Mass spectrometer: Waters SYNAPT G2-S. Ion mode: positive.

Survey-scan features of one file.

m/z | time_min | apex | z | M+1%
141.067 | 9.63 | 5.5e2 | - | -
305.157 | 9.63 | 4.6e2 | - | -
329.195 | 9.63 | 4.5e2 | - | -
172.154 | 9.63 | 3.8e2 | - | -
208.132 | 9.63 | 3.2e2 | - | -
285.291 | 9.63 | 3.2e2 | - | -
621.269 | 9.63 | 2.2e2 | - | -
301.075 | 9.71 | 1.7e3 | 1 | 22
427.304 | 9.71 | 7.8e2 | - | -
325.236 | 9.71 | 6.5e2 | - | -
436.860 | 9.71 | 4.6e2 | - | -
333.097 | 9.71 | 4.0e2 | - | -
160.098 | 9.71 | 3.8e2 | - | -
472.810 | 9.71 | 3.5e2 | - | -
359.200 | 9.71 | 3.5e2 | - | -
200.863 | 9.76 | 1.3e3 | - | -
199.181 | 9.76 | 1.2e3 | - | -
331.209 | 9.76 | 9.3e2 | - | -
216.837 | 9.76 | 6.8e2 | - | -
421.146 | 9.76 | 4.9e2 | - | -
666.820 | 9.76 | 4.4e2 | - | -
339.251 | 9.76 | 4.0e2 | - | -
135.092 | 9.76 | 3.6e2 | - | -
208.144 | 9.76 | 2.7e2 | - | -
317.121 | 9.84 | 1.9e3 | - | -
187.095 | 9.84 | 5.5e2 | - | -
136.112 | 9.84 | 5.2e2 | - | -
373.219 | 9.84 | 4.7e2 | - | -
301.158 | 9.84 | 3.8e2 | - | -
232.170 | 9.84 | 3.8e2 | - | -
277.105 | 9.84 | 3.7e2 | - | -
221.075 | 9.84 | 3.1e2 | - | -
333.335 | 9.84 | 2.8e2 | - | -
204.114 | 9.84 | 2.8e2 | - | -
176.040 | 9.84 | 2.2e2 | - | -
361.147 | 9.90 | 1.1e3 | - | -
268.851 | 9.90 | 6.9e2 | - | -
352.103 | 9.90 | 3.7e2 | - | -
624.849 | 9.90 | 3.0e2 | - | -
167.092 | 9.90 | 2.6e2 | - | -
